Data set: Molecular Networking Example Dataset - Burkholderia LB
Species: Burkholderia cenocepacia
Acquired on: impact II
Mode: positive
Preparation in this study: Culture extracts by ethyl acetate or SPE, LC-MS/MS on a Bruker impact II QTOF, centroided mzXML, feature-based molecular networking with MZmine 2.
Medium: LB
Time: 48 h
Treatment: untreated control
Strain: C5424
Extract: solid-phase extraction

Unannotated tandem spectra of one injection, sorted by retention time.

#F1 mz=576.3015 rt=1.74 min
+++ [over 40%]: 217.119; 314.171; 576.299 | ++ [10 to 40%]: 70.065; 110.071; 183.149; 223.155; 235.119; 266.123; 363.177 | + [up to 10%]: 120.080; 211.144; 251.148; 428.214

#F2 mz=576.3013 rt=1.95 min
+++ [over 40%]: 217.118; 576.301 | ++ [10 to 40%]: 70.065; 110.071; 235.119; 266.125; 314.170; 363.177 | + [up to 10%]: 126.054; 155.092; 183.149; 249.098; 259.135; 500.236

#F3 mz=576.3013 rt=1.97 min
+++ [over 40%]: 217.118; 314.171; 576.300 | ++ [10 to 40%]: 70.065; 110.071; 155.093; 235.118; 266.124; 363.177 | + [up to 10%]: 183.149; 223.156; 249.098; 259.135; 500.235

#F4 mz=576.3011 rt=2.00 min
+++ [over 40%]: 217.118; 314.172; 576.302 | ++ [10 to 40%]: 70.065; 110.071; 155.093; 235.120; 266.125; 363.178 | + [up to 10%]: 183.149; 211.144; 249.098; 259.136; 500.237

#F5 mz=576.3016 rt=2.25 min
+++ [over 40%]: 217.118; 576.301 | ++ [10 to 40%]: 70.065; 110.071; 229.154; 266.125; 314.171; 350.139 | + [up to 10%]: 155.092; 183.149; 223.156; 251.149; 376.190; 428.210

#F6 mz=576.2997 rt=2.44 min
+++ [over 40%]: 217.119; 576.300 | ++ [10 to 40%]: 70.065; 110.071; 235.118; 266.124; 314.171; 363.178 | + [up to 10%]: 183.149; 223.154; 315.173

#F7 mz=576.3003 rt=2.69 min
+++ [over 40%]: 576.300 | ++ [10 to 40%]: 70.065; 110.071; 183.149; 217.120; 235.119; 266.124; 314.171; 363.178 | + [up to 10%]: 120.081; 223.156; 245.128; 251.151

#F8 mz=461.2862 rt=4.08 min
+++ [over 40%]: 229.154 | ++ [10 to 40%]: 70.065; 110.071; 157.097; 251.150; 461.287 | + [up to 10%]: 101.070; 178.133; 183.149; 205.099; 223.155; 233.096; 263.139

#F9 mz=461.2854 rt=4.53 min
+++ [over 40%]: 110.071 | ++ [10 to 40%]: 70.065; 178.134; 223.156; 229.155; 251.151; 461.288 | + [up to 10%]: 86.096; 138.066; 183.149; 206.129; 263.139; 433.294; 459.262

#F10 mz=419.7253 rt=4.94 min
+++ [over 40%]: 70.064; 230.112 | ++ [10 to 40%]: 155.081; 183.148; 217.133; 365.217 | + [up to 10%]: 86.095; 127.086; 136.075; 213.086; 245.127; 252.134; 337.223; 399.203

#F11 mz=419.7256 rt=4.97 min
+++ [over 40%]: 70.064; 230.112 | ++ [10 to 40%]: 155.080; 183.148; 217.132; 245.127; 365.217 | + [up to 10%]: 86.096; 127.086; 136.075; 252.133; 337.222; 399.201

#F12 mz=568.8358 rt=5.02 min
+++ [over 40%]: 230.112 | ++ [10 to 40%]: 70.065; 226.118; 468.244; 568.836 | + [up to 10%]: 72.080; 86.095; 129.101; 133.060; 198.123; 213.086; 228.170; 329.181; 339.201

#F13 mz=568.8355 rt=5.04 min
+++ [over 40%]: 230.112; 568.836 | ++ [10 to 40%]: 70.064; 226.118; 231.115; 339.202; 468.244 | + [up to 10%]: 86.096; 129.101; 133.060; 198.123; 213.086; 228.170; 329.181

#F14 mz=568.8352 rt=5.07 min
+++ [over 40%]: 230.112; 568.836 | ++ [10 to 40%]: 70.064; 226.118; 231.115; 339.201; 468.244 | + [up to 10%]: 86.096; 129.101; 133.060; 213.086; 228.170; 243.135; 329.181

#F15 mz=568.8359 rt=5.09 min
+++ [over 40%]: 230.112; 568.836 | ++ [10 to 40%]: 70.064; 226.118; 231.115; 468.244 | + [up to 10%]: 86.096; 129.101; 133.060; 213.086; 228.170; 243.135; 329.181; 339.202

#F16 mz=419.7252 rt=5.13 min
+++ [over 40%]: 70.064; 230.112 | ++ [10 to 40%]: 155.081; 183.148; 217.133; 365.217 | + [up to 10%]: 120.080; 127.086; 133.060; 213.086; 245.128; 252.133; 337.222; 399.203

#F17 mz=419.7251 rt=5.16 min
+++ [over 40%]: 70.064; 230.113 | ++ [10 to 40%]: 155.081; 183.148; 217.133; 231.115; 365.217 | + [up to 10%]: 127.086; 133.060; 213.086; 240.170; 245.127; 252.133; 337.223

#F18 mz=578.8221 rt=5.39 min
+++ [over 40%]: 229.154; 530.297 | ++ [10 to 40%]: 70.065; 127.086; 155.081; 245.124; 286.176; 383.228 | + [up to 10%]: 86.096; 110.070; 183.148; 217.133; 302.149; 482.747

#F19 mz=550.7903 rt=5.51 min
+++ [over 40%]: 230.113 | ++ [10 to 40%]: 70.064; 136.076; 183.149; 245.128; 337.222; 439.195; 550.792 | + [up to 10%]: 86.097; 217.133; 365.218; 419.726

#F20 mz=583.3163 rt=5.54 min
+++ [over 40%]: 229.154; 233.128; 530.297 | ++ [10 to 40%]: 70.065; 127.086; 155.081; 261.123; 376.186 | + [up to 10%]: 211.144; 279.134; 302.150

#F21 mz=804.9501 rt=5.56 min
+++ [over 40%]: 229.154; 530.297 | ++ [10 to 40%]: 155.081; 230.157 | + [up to 10%]: 215.140; 274.154; 302.149; 308.195; 376.223; 399.203; 638.350

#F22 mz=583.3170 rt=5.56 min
+++ [over 40%]: 229.154; 233.128; 530.298 | ++ [10 to 40%]: 70.065; 120.080; 127.086; 155.081; 261.123; 376.186 | + [up to 10%]: 183.149; 279.133; 302.150

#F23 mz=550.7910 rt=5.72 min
+++ [over 40%]: 230.113 | ++ [10 to 40%]: 70.065; 136.075; 155.081; 183.149; 235.144; 263.139; 337.223 | + [up to 10%]: 213.087; 217.134; 245.128; 252.134; 419.726; 550.792

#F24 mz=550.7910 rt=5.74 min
+++ [over 40%]: 230.113 | ++ [10 to 40%]: 70.065; 136.075; 155.081; 183.149; 235.144; 263.139; 337.223 | + [up to 10%]: 213.087; 217.133; 245.128; 252.134; 419.727; 550.792

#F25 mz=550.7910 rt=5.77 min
+++ [over 40%]: 230.113 | ++ [10 to 40%]: 70.065; 136.075; 155.081; 183.149; 217.133; 235.144; 263.139; 337.224 | + [up to 10%]: 213.087; 245.128; 252.134; 419.727; 550.793

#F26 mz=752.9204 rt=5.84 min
+++ [over 40%]: 215.139; 653.363; 752.923 | ++ [10 to 40%]: 70.065; 226.118; 316.187; 340.161; 360.193; 453.246 | + [up to 10%]: 173.128; 230.113; 296.197; 425.251; 545.296

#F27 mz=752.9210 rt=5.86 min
+++ [over 40%]: 215.139; 653.362; 752.923 | ++ [10 to 40%]: 226.118; 316.187; 340.162; 453.246; 638.353 | + [up to 10%]: 70.065; 230.113; 360.191; 425.252; 537.304; 545.292

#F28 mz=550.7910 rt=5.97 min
+++ [over 40%]: 230.113 | ++ [10 to 40%]: 70.065; 136.075; 155.081; 183.149; 235.144; 263.139; 337.224 | + [up to 10%]: 213.086; 217.133; 245.128; 252.134; 419.727; 550.793

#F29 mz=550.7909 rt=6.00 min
+++ [over 40%]: 230.113 | ++ [10 to 40%]: 70.065; 136.075; 155.081; 183.149; 235.144; 263.139; 337.224 | + [up to 10%]: 213.087; 217.134; 245.128; 252.134; 419.727; 550.792

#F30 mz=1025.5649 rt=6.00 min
+++ [over 40%]: 583.325; 827.432; 1025.571 | ++ [10 to 40%]: 342.181; 455.265; 584.328; 781.462; 828.435 | + [up to 10%]: 245.114; 472.292; 486.271; 555.331; 653.404; 682.394

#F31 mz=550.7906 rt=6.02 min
+++ [over 40%]: 230.113 | ++ [10 to 40%]: 70.065; 136.075; 155.081; 183.149; 231.116; 235.144; 263.139; 337.223 | + [up to 10%]: 213.087; 217.133; 245.128; 419.727; 550.792

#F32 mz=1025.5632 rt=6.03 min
+++ [over 40%]: 583.325; 827.432; 1025.569 | ++ [10 to 40%]: 342.181; 455.266; 781.462 | + [up to 10%]: 245.113; 355.161; 427.271; 472.292; 486.271; 555.330; 653.404; 682.393

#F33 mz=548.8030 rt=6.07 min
+++ [over 40%]: 230.113 | ++ [10 to 40%]: 70.065; 136.075; 155.081; 183.149; 235.144; 263.139; 337.224; 419.727 | + [up to 10%]: 213.087; 217.133; 245.128; 252.134; 365.219

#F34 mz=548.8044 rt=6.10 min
+++ [over 40%]: 230.113 | ++ [10 to 40%]: 70.065; 136.075; 155.081; 183.149; 235.144; 263.139; 337.224; 419.727 | + [up to 10%]: 213.087; 217.134; 245.128; 252.135; 365.219

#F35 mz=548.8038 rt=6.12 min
+++ [over 40%]: 230.113 | ++ [10 to 40%]: 70.065; 136.075; 155.081; 183.149; 235.144; 263.139; 337.224; 419.727 | + [up to 10%]: 213.087; 217.133; 245.128; 252.134; 365.219

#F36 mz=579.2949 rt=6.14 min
+++ [over 40%]: 70.065; 229.155 | ++ [10 to 40%]: 230.157; 440.249; 570.783; 579.296 | + [up to 10%]: 141.102; 244.129; 299.088

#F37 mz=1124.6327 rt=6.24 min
+++ [over 40%]: 1124.636 | ++ [10 to 40%]: 344.182; 455.265; 583.325; 781.462; 926.499 | + [up to 10%]: 296.197; 342.181; 454.229; 472.240; 486.273; 555.331; 653.403; 682.395

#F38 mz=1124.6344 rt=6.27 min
+++ [over 40%]: 1124.638 | ++ [10 to 40%]: 344.182; 455.265; 583.325; 781.462; 926.498 | + [up to 10%]: 199.144; 342.182; 454.230; 472.240; 486.271; 555.332; 653.402; 682.393

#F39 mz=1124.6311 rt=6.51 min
+++ [over 40%]: 1124.638 | ++ [10 to 40%]: 344.182; 455.265; 583.325; 781.462; 926.499 | + [up to 10%]: 342.181; 454.230; 456.269; 472.241; 486.271; 555.331; 653.404; 682.394

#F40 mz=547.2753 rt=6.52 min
+++ [over 40%]: 229.154 | ++ [10 to 40%]: 70.065; 126.055 | + [up to 10%]: 86.096; 154.049; 183.150; 283.108; 529.269

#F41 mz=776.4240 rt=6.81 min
+++ [over 40%]: 245.113; 776.427 | ++ [10 to 40%]: 70.065; 230.115; 296.198; 331.162; 530.300; 583.326; 725.421; 774.422 | + [up to 10%]: 215.139; 342.180; 455.266; 626.352

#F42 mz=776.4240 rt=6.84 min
+++ [over 40%]: 245.113; 776.426 | ++ [10 to 40%]: 230.113; 296.196; 583.325; 725.420; 774.421 | + [up to 10%]: 70.065; 197.129; 215.140; 331.163; 455.268; 530.299; 626.352

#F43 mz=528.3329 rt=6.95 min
+++ [over 40%]: 227.118; 229.154; 255.113; 283.108 | ++ [10 to 40%]: 70.065; 215.138; 380.160; 511.255; 528.335 | + [up to 10%]: 110.070; 155.081; 493.245

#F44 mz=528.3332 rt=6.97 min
+++ [over 40%]: 227.118; 229.155; 255.113; 283.108 | ++ [10 to 40%]: 70.065; 110.071; 380.160; 511.256; 528.334 | + [up to 10%]: 130.065; 183.149; 215.139

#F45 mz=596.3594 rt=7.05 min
+++ [over 40%]: 244.129 | ++ [10 to 40%]: 70.065; 147.076; 497.293; 553.336 | + [up to 10%]: 86.096; 120.080; 199.145; 217.133; 342.182; 344.196; 413.256; 441.251; 596.359

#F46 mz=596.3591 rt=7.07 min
+++ [over 40%]: 244.129 | ++ [10 to 40%]: 70.065; 147.076; 497.293; 553.336 | + [up to 10%]: 86.096; 120.081; 171.148; 211.142; 229.155; 342.184; 360.190; 441.251; 596.358

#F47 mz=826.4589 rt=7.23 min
+++ [over 40%]: 344.182; 725.420; 826.461 | ++ [10 to 40%]: 199.107; 227.102; 230.113; 296.197; 331.161; 583.326 | + [up to 10%]: 70.065; 245.119; 395.267; 455.266; 626.353

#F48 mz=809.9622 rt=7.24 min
+++ [over 40%]: 360.192 | ++ [10 to 40%]: 263.139 | + [up to 10%]: 70.065; 200.139; 215.139; 229.155; 459.261; 638.352

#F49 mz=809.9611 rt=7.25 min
+++ [over 40%]: 360.192 | ++ [10 to 40%]: 263.139; 809.965 | + [up to 10%]: 70.065; 200.139; 215.139; 229.154; 459.261; 638.351

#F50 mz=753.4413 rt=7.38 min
+++ [over 40%]: 360.192 | ++ [10 to 40%]: 70.065; 229.154; 263.139 | + [up to 10%]: 183.149; 211.145; 244.130

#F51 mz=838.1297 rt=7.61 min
+++ [over 40%]: 245.113; 838.135 | ++ [10 to 40%]: 583.324; 653.361 | + [up to 10%]: 70.065; 101.070; 197.128; 229.154; 340.163; 373.172; 453.245; 455.267; 472.290; 827.431

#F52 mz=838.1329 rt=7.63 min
+++ [over 40%]: 245.113; 838.136 | ++ [10 to 40%]: 583.324; 653.362 | + [up to 10%]: 70.065; 101.070; 226.118; 230.114; 340.161; 342.181; 355.160; 453.245; 455.267; 827.429

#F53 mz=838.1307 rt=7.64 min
+++ [over 40%]: 245.113; 838.135 | ++ [10 to 40%]: 653.363 | + [up to 10%]: 70.064; 86.096; 197.128; 226.118; 230.114; 340.162; 342.181; 453.246; 455.267; 583.324; 827.432

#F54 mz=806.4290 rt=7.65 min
+++ [over 40%]: 230.113 | ++ [10 to 40%]: 70.065; 806.434 | + [up to 10%]: 183.148; 213.087; 245.114; 594.327; 611.356

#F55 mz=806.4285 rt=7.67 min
+++ [over 40%]: 230.113 | ++ [10 to 40%]: 70.065; 244.128 | + [up to 10%]: 183.150; 337.225; 594.324

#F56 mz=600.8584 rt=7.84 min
+++ [over 40%]: 229.155; 600.861 | ++ [10 to 40%]: 70.065; 110.071; 155.081; 348.205 | + [up to 10%]: 211.145

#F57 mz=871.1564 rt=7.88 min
+++ [over 40%]: 344.182; 871.159 | ++ [10 to 40%]: 227.102; 453.247; 583.326; 653.363 | + [up to 10%]: 70.065; 199.107; 229.118; 230.113; 296.197; 340.162; 455.266; 842.986

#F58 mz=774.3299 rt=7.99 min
+++ [over 40%]: 308.052; 774.332 | ++ [10 to 40%]: 70.065; 183.148; 211.143; 229.155; 318.062; 336.047 | + [up to 10%]: 244.129; 449.131

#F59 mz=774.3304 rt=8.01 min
+++ [over 40%]: 308.052; 774.332 | ++ [10 to 40%]: 70.065; 183.149; 211.144; 229.154; 336.047 | + [up to 10%]: 244.130; 289.052; 449.131

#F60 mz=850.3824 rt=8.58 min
+++ [over 40%]: 244.129 | ++ [10 to 40%]: 270.062; 440.251 | + [up to 10%]: 70.065; 147.076; 169.133; 197.129; 227.103; 298.056; 411.143; 607.263; 850.386

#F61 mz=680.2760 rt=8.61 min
+++ [over 40%]: 229.155 | ++ [10 to 40%]: 70.065; 277.064 | + [up to 10%]: 680.274

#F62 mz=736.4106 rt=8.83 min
+++ [over 40%]: 141.066; 736.415 | ++ [10 to 40%]: 70.028; 128.070; 197.092; 210.087; 268.129; 337.150 | + [up to 10%]: 82.065; 330.244; 362.272

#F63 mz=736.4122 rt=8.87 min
+++ [over 40%]: 736.412 | ++ [10 to 40%]: 70.029; 128.070; 141.065; 197.092; 210.087; 268.129; 337.151 | + [up to 10%]: 82.065; 112.039; 159.077; 229.155; 330.240; 362.270

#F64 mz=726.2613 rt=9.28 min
+++ [over 40%]: 229.154 | ++ [10 to 40%]: 70.065; 323.052 | + [up to 10%]: 351.046; 726.263

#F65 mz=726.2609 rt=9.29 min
+++ [over 40%]: 229.155 | ++ [10 to 40%]: 70.065; 323.052 | + [up to 10%]: 351.048; 726.262

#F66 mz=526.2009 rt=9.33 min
+++ [over 40%]: 228.015; 270.062 | ++ [10 to 40%]: 229.155 | + [up to 10%]: 70.065; 222.057; 526.204

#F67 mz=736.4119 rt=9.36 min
+++ [over 40%]: 199.108; 216.134; 268.129; 270.145; 736.414 | ++ [10 to 40%]: 139.050; 218.150; 337.151 | + [up to 10%]: 128.070; 197.093; 224.139; 229.155; 320.125; 339.167

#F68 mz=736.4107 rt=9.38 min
+++ [over 40%]: 199.108; 216.134; 268.130; 736.415 | ++ [10 to 40%]: 270.145; 337.151 | + [up to 10%]: 70.029; 82.065; 128.071; 139.050; 170.080; 197.092; 239.103; 250.118

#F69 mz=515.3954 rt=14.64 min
+++ [over 40%]: 350.259 | ++ [10 to 40%]: 112.028; 223.050; 231.144; 295.196; 313.207; 387.243; 515.398 | + [up to 10%]: 71.086; 95.085; 131.002

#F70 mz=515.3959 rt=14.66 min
+++ [over 40%]: 350.259 | ++ [10 to 40%]: 112.028; 131.001; 223.050; 231.143; 295.196; 313.206; 387.244; 515.397 | + [up to 10%]: 71.085; 95.085; 194.125; 240.149

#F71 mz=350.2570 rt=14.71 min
+++ [over 40%]: 131.002; 350.259 | ++ [10 to 40%]: 112.028; 231.144; 295.196; 313.206 | + [up to 10%]: 71.085

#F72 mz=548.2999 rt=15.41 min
+++ [over 40%]: 119.086 | ++ [10 to 40%]: 133.065; 531.276 | + [up to 10%]: 83.050

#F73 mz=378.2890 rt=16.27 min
+++ [over 40%]: 378.290 | ++ [10 to 40%]: 131.002; 223.051; 323.228; 341.239 | + [up to 10%]: 85.101

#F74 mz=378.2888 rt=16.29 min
+++ [over 40%]: 131.002; 378.291 | ++ [10 to 40%]: 223.051; 323.228; 341.239 | + [up to 10%]: 95.086

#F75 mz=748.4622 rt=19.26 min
+++ [over 40%]: 119.086 | ++ [10 to 40%]: 731.440 | + [up to 10%]: 133.065; 205.107

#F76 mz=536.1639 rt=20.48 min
+++ [over 40%]: 147.066; 281.052; 299.062 | ++ [10 to 40%]: 149.045; 221.085; 326.967; 503.110; 519.141; 536.168 | + [up to 10%]: 225.042; 265.021; 344.979

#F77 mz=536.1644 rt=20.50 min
+++ [over 40%]: 147.066; 281.052; 299.063 | ++ [10 to 40%]: 149.045; 221.084; 326.967; 344.979; 503.109; 519.142; 536.168 | + [up to 10%]: 225.043; 265.021; 415.040

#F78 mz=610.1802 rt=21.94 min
+++ [over 40%]: 73.047; 221.084; 267.000; 281.052; 355.071; 610.185 | ++ [10 to 40%]: 149.044; 239.096; 285.011; 299.062; 400.987 | + [up to 10%]: 419.000

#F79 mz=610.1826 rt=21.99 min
+++ [over 40%]: 73.046; 221.085; 267.000; 355.071; 610.186 | ++ [10 to 40%]: 147.065; 149.045; 239.095; 281.052; 285.011; 299.063; 400.987 | + [up to 10%]: 167.055; 326.967
